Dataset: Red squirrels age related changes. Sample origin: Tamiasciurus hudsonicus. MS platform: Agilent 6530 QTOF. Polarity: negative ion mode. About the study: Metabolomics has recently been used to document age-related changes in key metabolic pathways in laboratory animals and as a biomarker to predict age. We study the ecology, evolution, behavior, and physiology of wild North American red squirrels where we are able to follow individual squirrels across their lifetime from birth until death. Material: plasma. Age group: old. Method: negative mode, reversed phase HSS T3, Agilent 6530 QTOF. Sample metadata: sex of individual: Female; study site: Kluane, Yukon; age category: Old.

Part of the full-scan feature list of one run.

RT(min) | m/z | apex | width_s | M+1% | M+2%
25.56 | 796.567 | 2.7e3 | 7 | 46 | 44
25.56 | 814.598 | 1.9e3 | 6 | 53 | -
25.58 | 646.554 | 7.3e3 | 5 | 42 | 42
25.58 | 776.559 | 5.7e3 | 5 | 52 | 19
25.59 | 742.530 | 4.5e3 | 5 | 67 | 23
25.59 | 794.535 | 2.9e3 | 5 | - | -
25.60 | 836.594 | 2.6e3 | 3 | 41 | -
25.60 | 930.547 | 2.0e3 | 8 | 61 | -
25.61 | 902.563 | 2.2e3 | 7 | 60 | 60
25.61 | 834.572 | 4.9e3 | 6 | 53 | -
25.61 | 816.608 | 3.2e3 | 5 | - | -
25.61 | 153.868 | 2.8e3 | 10 | - | -
25.61 | 980.580 | 2.4e3 | 6 | 63 | -
25.61 | 795.540 | 1.6e3 | 5 | - | -
25.62 | 886.546 | 1.4e3 | 10 | - | -
25.63 | 207.923 | 2.0e3 | 8 | - | -
25.63 | 597.304 | 1.3e3 | 25 | - | -
25.64 | 885.564 | 1.7e3 | 9 | - | -
25.65 | 348.951 | 1.6e3 | 6 | - | -
25.65 | 847.592 | 1.4e3 | 3 | - | -
25.65 | 205.841 | 1.4e3 | 5 | - | -
25.66 | 155.865 | 2.0e3 | 8 | - | -
25.66 | 207.835 | 1.5e3 | 7 | - | -
25.66 | 859.551 | 1.2e3 | 6 | 60 | -
25.67 | 651.476 | 4.6e3 | 7 | 50 | 41
25.67 | 908.601 | 4.2e3 | 5 | 63 | 22
25.67 | 898.578 | 1.9e3 | 7 | 64 | -
25.67 | 976.582 | 1.6e3 | 4 | 59 | -
25.68 | 173.958 | 4.5e3 | 6 | - | -
25.68 | 614.529 | 3.0e3 | 5 | 45 | 42
25.68 | 624.558 | 2.9e3 | 6 | 46 | -
25.68 | 376.925 | 1.2e3 | 11 | - | -
25.69 | 958.553 | 1.4e3 | 17 | 63 | 66
25.71 | 829.642 | 3.7e3 | 6 | - | -
25.71 | 968.580 | 3.6e3 | 13 | 55 | -
25.71 | 890.567 | 3.4e3 | 13 | 52 | 47
25.71 | 820.555 | 2.8e3 | 6 | 59 | -
25.71 | 661.504 | 2.5e3 | 8 | 55 | -
25.71 | 986.546 | 1.2e3 | 15 | 74 | 42
25.71 | 134.864 | 1.2e3 | 4 | - | -
25.72 | 918.553 | 4.1e3 | 9 | 57 | 27
25.74 | 904.545 | 1.4e3 | 9 | 63 | 30
25.76 | 962.563 | 1.7e3 | 10 | - | -
25.76 | 882.620 | 3.9e3 | 8 | 52 | -
25.76 | 884.603 | 3.5e3 | 8 | - | -
25.76 | 885.582 | 2.3e3 | 7 | 41 | -
25.77 | 808.584 | 1.3e3 | 10 | 47 | -
25.77 | 828.489 | 1.2e3 | 5 | 77 | -
25.80 | 796.548 | 4.4e3 | 6 | 49 | 18
25.80 | 864.543 | 1.3e3 | 6 | 57 | -
25.81 | 859.533 | 1.5e3 | 10 | 50 | -
25.82 | 845.629 | 2.8e3 | 6 | 53 | 50
25.83 | 173.926 | 6.8e3 | 23 | - | -
25.83 | 923.646 | 3.3e3 | 6 | 68 | 22
25.83 | 701.489 | 1.5e3 | 5 | - | -
25.83 | 991.634 | 1.3e3 | 5 | - | -
25.83 | 913.614 | 1.3e3 | 5 | - | -
25.83 | 226.978 | 1.3e3 | 57 | - | -
25.84 | 173.958 | 3.6e3 | 15 | - | -
25.84 | 701.495 | 1.4e3 | 6 | - | -
25.85 | 677.492 | 1.9e3 | 7 | 51 | 40
25.85 | 941.599 | 1.2e3 | 4 | - | -
25.86 | 805.639 | 1.6e3 | 6 | - | -
25.87 | 820.593 | 1.3e3 | 6 | - | -
25.88 | 830.596 | 1.9e3 | 25 | - | -
25.88 | 778.575 | 1.4e3 | 6 | 51 | -
25.91 | 395.389 | 6.5e3 | 5 | 31 | -
25.91 | 102.934 | 2.4e3 | 4 | - | -
25.91 | 568.344 | 2.2e3 | 5 | 50 | 17
25.92 | 339.200 | 4.6e3 | 61 | - | -
25.92 | 807.613 | 1.5e3 | 7 | 59 | 49
25.92 | 871.620 | 1.3e3 | 14 | - | -
25.93 | 817.641 | 5.8e3 | 7 | 51 | 17
25.93 | 164.921 | 1.7e3 | 7 | - | -
25.96 | 627.475 | 3.8e3 | 5 | 43 | 33
25.96 | 834.523 | 1.6e3 | 14 | - | -
25.96 | 184.909 | 1.2e3 | 9 | - | -
25.98 | 870.623 | 1.9e3 | 10 | - | -
25.99 | 159.946 | 1.8e3 | 27 | - | -
26.00 | 917.580 | 1.7e3 | 15 | - | -
26.00 | 834.539 | 1.3e3 | 6 | - | -
26.00 | 945.570 | 1.3e3 | 17 | - | -
26.00 | 348.954 | 1.2e3 | 3 | - | -
26.01 | 848.595 | 4.8e3 | 14 | - | -
26.01 | 994.597 | 2.9e3 | 15 | 53 | -
26.01 | 850.595 | 2.3e3 | 5 | 48 | 24
26.01 | 686.585 | 2.2e3 | 5 | 44 | 43
26.01 | 782.562 | 1.6e3 | 6 | 66 | 34
26.02 | 197.808 | 1.8e3 | 29 | - | -
26.02 | 984.568 | 1.6e3 | 15 | - | -
26.02 | 820.596 | 1.2e3 | 6 | 55 | -
26.03 | 882.624 | 6.2e3 | 6 | 64 | 21
26.04 | 872.596 | 1.7e3 | 6 | 59 | 45
26.04 | 201.889 | 1.3e3 | 22 | - | -
26.05 | 950.610 | 2.2e3 | 7 | 61 | -
26.06 | 690.580 | 1.8e3 | 6 | 47 | 43
26.06 | 195.812 | 1.3e3 | 14 | - | -
26.06 | 677.492 | 1.4e3 | 7 | 62 | -
26.06 | 182.899 | 1.2e3 | 16 | - | -
26.08 | 786.556 | 1.2e3 | 6 | 74 | 51
26.09 | 843.648 | 2.0e3 | 11 | 60 | -
26.09 | 352.917 | 1.4e3 | 33 | - | -
26.09 | 195.814 | 1.4e3 | 10 | - | -
26.11 | 207.923 | 2.5e3 | 93 | - | -
26.11 | 916.583 | 2.9e3 | 14 | - | -
26.11 | 849.599 | 2.7e3 | 14 | 77 | -
26.11 | 944.570 | 2.0e3 | 15 | - | -
26.11 | 660.571 | 1.4e3 | 7 | 43 | 38
26.12 | 173.958 | 3.2e3 | 5 | - | -
26.13 | 818.629 | 2.1e3 | 6 | 49 | 57
26.13 | 914.601 | 1.9e3 | 8 | 60 | -
26.13 | 756.550 | 1.8e3 | 9 | 71 | -
26.13 | 828.650 | 1.8e3 | 5 | 48 | -
26.15 | 289.919 | 1.4e3 | 22 | - | -
26.16 | 778.574 | 1.4e3 | 6 | 50 | 33
26.18 | 842.629 | 2.2e3 | 9 | - | -
26.20 | 754.578 | 3.0e3 | 7 | 49 | -
26.20 | 822.567 | 1.3e3 | 8 | - | -
26.21 | 663.521 | 5.2e3 | 6 | 50 | -
26.21 | 477.303 | 1.3e3 | 25 | - | -
26.22 | 833.604 | 1.2e3 | 4 | - | -
26.24 | 792.613 | 1.6e3 | 7 | 55 | -
26.27 | 843.657 | 2.2e3 | 6 | - | -
26.28 | 846.626 | 3.0e3 | 7 | 59 | 33
26.28 | 728.560 | 2.4e3 | 6 | 53 | -
26.28 | 844.659 | 2.0e3 | 6 | 44 | -
26.30 | 303.899 | 1.5e3 | 23 | - | -
26.31 | 884.623 | 1.6e3 | 9 | - | -
26.31 | 858.636 | 1.4e3 | 6 | - | -
26.34 | 164.922 | 1.8e3 | 14 | - | -
26.36 | 102.954 | 2.4e3 | 10 | - | -
26.36 | 138.894 | 1.3e3 | 10 | - | -
26.37 | 102.934 | 3.2e3 | 10 | - | -
26.37 | 885.559 | 1.6e3 | 9 | 47 | -
26.38 | 200.859 | 1.9e3 | 17 | - | -
26.40 | 278.876 | 1.3e3 | 12 | - | -
26.40 | 883.534 | 1.2e3 | 16 | - | -
26.41 | 230.872 | 1.8e3 | 12 | - | -
26.41 | 289.919 | 1.8e3 | 16 | - | -
26.41 | 102.942 | 2.9e3 | 8 | - | -
26.41 | 135.897 | 1.5e3 | 54 | - | -
26.46 | 164.920 | 1.7e3 | 6 | - | -
26.47 | 886.608 | 1.6e3 | 5 | - | -
26.48 | 818.628 | 4.4e3 | 7 | 51 | 18
26.49 | 821.631 | 6.3e3 | 8 | 55 | 47
26.49 | 889.617 | 3.5e3 | 7 | 51 | -
26.50 | 961.618 | 1.4e3 | 8 | 61 | -
26.50 | 885.550 | 1.3e3 | 17 | - | -
26.51 | 967.634 | 3.7e3 | 8 | 59 | 21
26.51 | 917.605 | 3.2e3 | 8 | 61 | 34
26.51 | 957.605 | 2.2e3 | 8 | - | -
26.51 | 798.564 | 1.6e3 | 7 | 45 | -
26.51 | 184.911 | 1.3e3 | 9 | - | -
26.51 | 985.592 | 1.3e3 | 8 | 57 | 39
26.51 | 730.577 | 5.3e3 | 7 | 50 | 14
26.53 | 173.958 | 3.0e3 | 10 | - | -
26.54 | 891.618 | 1.6e3 | 7 | - | -
26.54 | 115.955 | 1.4e3 | 80 | - | -
26.55 | 883.536 | 1.5e3 | 41 | - | -
26.56 | 102.954 | 2.2e3 | 8 | - | -
26.59 | 102.933 | 2.7e3 | 8 | - | -
26.60 | 834.623 | 4.6e3 | 8 | 53 | 17
26.61 | 679.507 | 1.3e3 | 8 | - | -
26.61 | 902.609 | 1.9e3 | 9 | 64 | -
26.62 | 173.927 | 5.5e3 | 21 | - | -
26.63 | 925.663 | 7.1e3 | 7 | 62 | 20
26.63 | 847.646 | 5.1e3 | 7 | 59 | 42
26.63 | 915.632 | 2.6e3 | 7 | 54 | -
26.63 | 943.621 | 2.3e3 | 7 | 70 | 25
26.63 | 983.620 | 1.6e3 | 8 | - | -
26.63 | 226.978 | 1.3e3 | 41 | - | -
26.64 | 630.560 | 3.1e3 | 5 | 40 | 37
26.64 | 726.535 | 2.9e3 | 6 | 57 | 17
26.64 | 993.652 | 2.8e3 | 8 | 60 | 27
26.65 | 184.912 | 1.2e3 | 6 | - | -
26.66 | 640.590 | 1.5e3 | 6 | 57 | -
26.66 | 704.594 | 1.4e3 | 5 | - | -
26.67 | 132.870 | 1.4e3 | 17 | - | -
26.67 | 182.900 | 1.3e3 | 31 | - | -
26.68 | 800.570 | 1.7e3 | 7 | 57 | 43
26.70 | 164.921 | 1.7e3 | 8 | - | -
26.73 | 674.587 | 6.4e3 | 6 | 47 | 42
26.73 | 684.616 | 3.1e3 | 7 | 45 | -
26.73 | 768.564 | 1.5e3 | 6 | - | -
26.73 | 680.576 | 1.3e3 | 6 | - | -
26.74 | 776.553 | 1.3e3 | 6 | 70 | -
26.75 | 832.647 | 1.5e3 | 10 | - | -
26.75 | 928.623 | 1.4e3 | 17 | - | -
26.76 | 631.493 | 1.4e3 | 6 | - | -
26.76 | 255.233 | 1.2e3 | 63 | - | -
26.76 | 138.894 | 1.2e3 | 14 | - | -
26.78 | 284.877 | 1.4e3 | 10 | 27 | -
26.79 | 629.493 | 2.9e3 | 6 | 42 | -
26.79 | 278.874 | 1.3e3 | 5 | - | -
26.79 | 242.943 | 1.3e3 | 69 | - | -
26.85 | 860.629 | 3.2e3 | 7 | 55 | 22
26.86 | 102.941 | 3.3e3 | 4 | - | -
26.86 | 642.561 | 2.9e3 | 7 | 37 | -
26.86 | 738.533 | 2.8e3 | 7 | 64 | 22
26.87 | 102.934 | 3.2e3 | 8 | - | -
26.87 | 164.921 | 1.9e3 | 13 | - | -
26.90 | 102.953 | 2.4e3 | 8 | - | -
26.91 | 796.576 | 4.0e3 | 6 | 59 | 24
26.91 | 700.603 | 1.8e3 | 6 | 49 | 49
26.94 | 132.870 | 1.3e3 | 20 | - | -
26.95 | 173.930 | 5.0e3 | 22 | - | -
26.97 | 173.926 | 4.5e3 | 4 | - | -
26.99 | 859.536 | 2.9e3 | 101 | - | -
27.01 | 321.210 | 1.5e3 | 31 | - | -
27.01 | 600.321 | 1.4e3 | 7 | - | -
27.02 | 102.939 | 3.5e3 | 4 | - | -
27.02 | 860.540 | 1.4e3 | 67 | 79 | -
27.04 | 203.972 | 1.3e3 | 36 | - | -
27.06 | 102.933 | 3.2e3 | 4 | - | -
27.06 | 183.856 | 1.4e3 | 29 | - | -
27.07 | 135.895 | 1.2e3 | 2 | - | -
27.07 | 164.921 | 1.6e3 | 5 | - | -
27.07 | 259.872 | 1.2e3 | 15 | - | -
27.08 | 102.954 | 2.4e3 | 4 | - | -
27.09 | 230.871 | 2.1e3 | 29 | - | -
27.09 | 199.849 | 1.6e3 | 30 | - | -
27.10 | 665.536 | 3.1e3 | 7 | 35 | -
27.10 | 173.957 | 2.0e3 | 5 | - | -
27.15 | 102.942 | 3.0e3 | 7 | - | -
27.17 | 931.622 | 1.6e3 | 9 | 60 | -
27.17 | 138.894 | 1.4e3 | 41 | - | -
27.17 | 362.944 | 1.4e3 | 12 | 31 | -
27.17 | 981.656 | 2.2e3 | 6 | 57 | 27
27.18 | 913.663 | 4.7e3 | 8 | 56 | 23
27.18 | 173.958 | 2.6e3 | 4 | - | -
27.18 | 981.649 | 2.1e3 | 9 | 59 | 28
27.19 | 173.926 | 4.9e3 | 4 | - | -
27.19 | 835.647 | 3.4e3 | 8 | 54 | 43
27.19 | 903.635 | 2.1e3 | 8 | 48 | -
27.19 | 164.923 | 1.9e3 | 12 | - | -
27.20 | 971.624 | 1.3e3 | 11 | - | -
27.22 | 159.947 | 1.8e3 | 44 | - | -
27.24 | 173.929 | 4.6e3 | 9 | - | -
27.25 | 102.953 | 2.6e3 | 6 | - | -
27.32 | 174.883 | 1.3e3 | 47 | - | -
27.34 | 600.324 | 2.0e3 | 35 | 29 | -
27.34 | 910.655 | 1.3e3 | 10 | 66 | -
27.34 | 132.871 | 1.2e3 | 4 | - | -
27.37 | 289.919 | 1.6e3 | 89 | - | -
27.38 | 729.384 | 1.9e3 | 28 | - | -
27.39 | 814.588 | 2.0e3 | 8 | 70 | 34
27.41 | 284.878 | 1.7e3 | 44 | - | -
27.43 | 164.923 | 2.0e3 | 34 | - | -
27.45 | 886.654 | 2.5e3 | 7 | - | -
27.46 | 688.603 | 3.7e3 | 7 | 44 | 44
27.46 | 698.631 | 1.7e3 | 7 | 55 | -
27.47 | 942.637 | 1.6e3 | 8 | - | -
27.47 | 856.684 | 1.4e3 | 6 | 66 | 25
27.48 | 599.321 | 6.1e3 | 36 | - | -
27.52 | 888.581 | 1.4e3 | 7 | - | -
27.53 | 102.941 | 3.2e3 | 9 | - | -
27.55 | 188.903 | 1.6e3 | 108 | - | -
27.58 | 200.859 | 2.6e3 | 44 | - | -
27.62 | 249.842 | 1.4e3 | 9 | - | -
27.63 | 226.978 | 1.6e3 | 56 | - | -
27.64 | 102.942 | 3.2e3 | 4 | - | -
27.64 | 284.876 | 1.3e3 | 5 | - | -
27.67 | 242.943 | 1.3e3 | 33 | - | -
27.69 | 102.954 | 2.3e3 | 6 | - | -
27.71 | 541.271 | 2.0e3 | 32 | 34 | -
27.72 | 259.872 | 1.2e3 | 16 | - | -
27.73 | 249.845 | 1.4e3 | 11 | - | -
27.78 | 682.591 | 5.1e3 | 8 | 58 | 51
27.79 | 778.566 | 6.8e3 | 7 | 61 | 22
27.80 | 692.620 | 2.4e3 | 7 | 52 | -
27.82 | 230.871 | 2.2e3 | 43 | - | -
27.84 | 184.910 | 1.2e3 | 33 | - | -
27.86 | 102.943 | 3.0e3 | 5 | - | -
27.89 | 159.946 | 1.3e3 | 5 | - | -
27.94 | 138.895 | 1.3e3 | 14 | - | -
27.95 | 180.973 | 1.5e3 | 121 | - | -
27.96 | 203.972 | 1.4e3 | 64 | - | -
27.96 | 918.654 | 1.3e3 | 10 | 86 | 39
27.97 | 927.678 | 6.4e3 | 9 | 52 | 21
27.97 | 995.666 | 3.0e3 | 9 | - | -
27.97 | 362.946 | 1.4e3 | 11 | 34 | -
27.98 | 917.649 | 2.3e3 | 9 | - | -
27.98 | 985.638 | 1.7e3 | 10 | 52 | -
27.98 | 945.637 | 1.6e3 | 9 | 69 | 30
27.99 | 849.661 | 3.9e3 | 9 | 56 | -
27.99 | 218.955 | 1.4e3 | 17 | - | -
28.00 | 861.696 | 2.4e3 | 11 | 31 | -
28.00 | 996.670 | 1.6e3 | 10 | - | -
28.02 | 188.902 | 1.3e3 | 7 | - | -
28.05 | 192.928 | 1.3e3 | 33 | - | -
28.05 | 255.233 | 1.3e3 | 43 | - | -
28.12 | 284.879 | 1.5e3 | 23 | - | -
28.15 | 864.571 | 1.3e3 | 102 | - | -
28.17 | 102.942 | 3.4e3 | 15 | - | -
28.20 | 754.567 | 4.0e3 | 8 | 63 | 27
28.22 | 658.592 | 3.1e3 | 8 | 46 | 38
28.22 | 102.934 | 3.5e3 | 4 | - | -
28.22 | 668.621 | 1.6e3 | 7 | 41 | -
28.22 | 249.843 | 1.3e3 | 13 | - | -
28.28 | 259.872 | 1.2e3 | 36 | - | -
28.29 | 102.943 | 3.1e3 | 10 | - | -
28.32 | 164.923 | 2.0e3 | 25 | - | -
28.35 | 712.646 | 2.0e3 | 8 | 61 | -
28.36 | 702.618 | 4.5e3 | 8 | 53 | 50
28.39 | 242.943 | 1.4e3 | 30 | - | -
28.40 | 218.957 | 1.2e3 | 22 | - | -
28.49 | 680.620 | 6.5e3 | 8 | 48 | -
28.49 | 102.943 | 3.0e3 | 3 | - | -
28.51 | 242.943 | 1.3e3 | 37 | - | -
28.55 | 230.871 | 2.0e3 | 32 | - | -
28.57 | 174.883 | 1.2e3 | 20 | - | -
28.57 | 102.933 | 3.2e3 | 4 | - | -
28.57 | 102.953 | 2.5e3 | 4 | - | -
28.59 | 164.921 | 1.8e3 | 17 | - | -
28.68 | 289.918 | 1.4e3 | 16 | - | -
28.75 | 259.872 | 1.3e3 | 51 | - | -
28.80 | 102.933 | 3.1e3 | 4 | - | -
28.80 | 102.954 | 2.5e3 | 4 | - | -
28.81 | 207.924 | 1.8e3 | 116 | - | -
28.82 | 230.872 | 1.9e3 | 27 | - | -
28.89 | 173.928 | 4.6e3 | 74 | - | -
28.96 | 102.943 | 3.1e3 | 15 | - | -
29.00 | 284.877 | 1.6e3 | 68 | - | -
29.02 | 201.886 | 1.2e3 | 14 | - | -
29.10 | 230.870 | 1.7e3 | 6 | - | -
29.15 | 138.895 | 1.3e3 | 69 | - | -
29.16 | 230.872 | 1.7e3 | 7 | - | -
29.22 | 164.924 | 2.2e3 | 19 | - | -
29.22 | 102.954 | 2.5e3 | 6 | - | -
29.23 | 102.933 | 3.0e3 | 6 | - | -
29.24 | 768.582 | 2.1e3 | 8 | 58 | 26
29.24 | 138.894 | 1.3e3 | 8 | - | -
29.25 | 672.608 | 1.7e3 | 9 | - | -
29.27 | 164.921 | 1.9e3 | 4 | - | -
29.32 | 914.684 | 1.2e3 | 12 | - | -
29.33 | 102.934 | 3.2e3 | 5 | - | -
29.33 | 102.954 | 2.8e3 | 5 | - | -
29.38 | 230.872 | 1.6e3 | 25 | - | -
29.39 | 201.887 | 1.3e3 | 29 | - | -
29.40 | 138.893 | 1.3e3 | 5 | - | -
29.50 | 164.920 | 1.8e3 | 3 | - | -
29.56 | 782.586 | 5.5e3 | 10 | 31 | -
29.58 | 778.586 | 1.4e3 | 10 | 61 | -
29.61 | 201.885 | 1.2e3 | 6 | - | -
29.72 | 102.944 | 3.2e3 | 41 | - | -
29.83 | 230.873 | 1.5e3 | 5 | - | -
29.87 | 164.921 | 1.8e3 | 3 | - | -
29.88 | 200.861 | 1.4e3 | 6 | - | -
29.93 | 184.910 | 1.2e3 | 5 | - | -
